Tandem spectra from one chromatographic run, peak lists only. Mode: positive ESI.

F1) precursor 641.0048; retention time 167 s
200.130	54
232.094	45
282.065	47
363.051	39
393.976	61
406.260	44
428.214	53
436.122	50
455.972	41
479.000	47
495.252	41
517.999	50
520.011	57
538.004	50
540.019	59
562.026	44
565.181	44
581.990	58
582.034	49
601.912	53
602.024	999
603.018	162
622.056	45
623.023	56
641.001	196

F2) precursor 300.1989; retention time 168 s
116.110	133
123.122	205
126.060	68
144.066	114
144.107	148
145.050	155
146.052	105
159.069	203
162.073	60
169.101	60
176.094	134
177.098	49
184.130	51
202.109	999
203.058	54
203.109	70
216.125	658
217.124	109
227.137	159
228.126	53
231.056	49
241.083	65
242.140	67
245.150	552
246.145	54
261.100	49
271.158	53
298.344	55

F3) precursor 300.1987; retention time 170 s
102.096	79
103.080	65
116.116	96
123.121	344
126.062	59
143.098	110
145.053	213
151.120	70
159.068	248
162.057	84
166.160	71
186.019	62
188.082	56
191.182	63
201.123	59
202.110	999
216.122	856
217.127	70
224.048	62
227.136	182
231.052	94
232.057	86
242.088	62
245.154	207
246.155	69
249.066	74
257.250	84
298.345	78

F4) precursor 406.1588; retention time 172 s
124.056	92
129.076	111
152.110	100
164.037	999
165.018	141
165.043	103
165.074	69
166.017	134
166.054	517
178.048	84
180.107	68
186.052	95
194.044	65
194.117	65
198.120	139
202.049	130
210.059	74
216.031	78
222.040	300
229.060	83
231.086	121
232.097	126
233.104	97
247.073	227
250.108	169
278.103	593
317.095	68
359.259	141

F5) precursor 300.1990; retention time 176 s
99.050	77
102.098	720
103.091	40
103.103	51
115.043	133
123.120	448
124.123	76
128.112	70
143.096	45
145.051	163
158.085	34
159.070	113
160.073	65
161.096	36
164.127	36
202.109	999
203.110	97
204.117	73
216.124	820
217.128	122
229.115	53
239.089	422
240.083	54
241.140	40
242.140	99
245.154	79
284.186	69
298.336	45

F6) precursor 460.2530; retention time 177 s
95.094	79
99.050	42
123.122	129
128.113	49
139.077	46
171.071	43
175.026	41
189.080	174
190.037	42
205.032	46
206.097	76
216.121	125
219.141	43
226.124	46
229.122	42
238.057	45
246.134	999
258.036	44
267.168	50
267.978	46
272.146	93
273.048	58
290.933	44
298.074	57
314.187	54
360.166	66
387.084	42
460.250	66

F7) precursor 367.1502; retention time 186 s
95.090	37
102.098	75
115.090	35
123.050	31
145.054	61
148.073	29
151.043	45
157.082	31
163.040	88
173.132	32
178.054	60
179.059	48
180.069	30
190.052	248
202.107	57
203.059	35
208.063	999
209.065	105
218.048	123
236.056	51
254.043	29
256.971	29
267.081	33
269.083	33
280.106	31
318.107	39
324.122	30
337.205	28

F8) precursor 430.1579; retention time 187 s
136.083	36
147.078	33
151.123	38
154.041	45
166.055	78
173.130	165
174.091	37
179.056	33
188.032	33
190.004	36
201.122	58
204.071	45
220.106	62
229.055	35
231.176	42
271.069	48
272.057	129
293.071	46
299.063	51
300.052	109
316.085	48
317.016	40
317.075	999
318.074	118
326.091	35
346.150	34
370.063	36
430.155	86

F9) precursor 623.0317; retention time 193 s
289.944	52
331.954	94
351.959	85
353.955	42
393.969	178
413.978	125
415.974	117
455.987	151
457.984	43
475.994	190
477.989	324
478.990	41
540.006	919
541.008	115
558.017	270
559.019	40
623.032	999

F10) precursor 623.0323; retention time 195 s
245.937	47
269.936	37
287.948	43
289.943	61
290.928	38
329.958	40
331.953	92
351.960	86
353.956	48
373.964	53
393.970	209
395.965	41
413.976	125
415.973	123
455.986	203
457.983	63
475.993	227
477.990	351
478.990	47
540.006	999
541.008	116
558.016	323
559.020	39
623.032	932

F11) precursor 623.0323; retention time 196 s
287.949	44
289.943	49
290.929	41
311.948	40
331.953	101
351.958	78
353.955	47
373.964	39
393.970	188
413.975	133
415.971	130
455.987	181
457.983	60
475.993	191
477.989	414
478.992	44
540.006	980
541.007	108
558.016	328
559.021	38
623.032	999

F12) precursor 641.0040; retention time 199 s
130.066	61
199.102	62
209.071	61
227.032	58
268.096	64
311.965	58
312.934	55
314.040	79
317.986	65
324.160	99
410.834	61
464.067	61
518.015	89
522.262	67
541.008	80
548.048	49
552.851	56
582.008	82
602.026	999
603.019	248
619.957	52
641.002	175

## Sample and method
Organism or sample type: Trachymyrmex septentrionalis
Mass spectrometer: impact
Extract: dichloromethane-methanol 2:1
Treatment: control (PBS)
Data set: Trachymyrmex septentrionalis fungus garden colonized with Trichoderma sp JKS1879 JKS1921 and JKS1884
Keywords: Fungus garden, Trichoderma
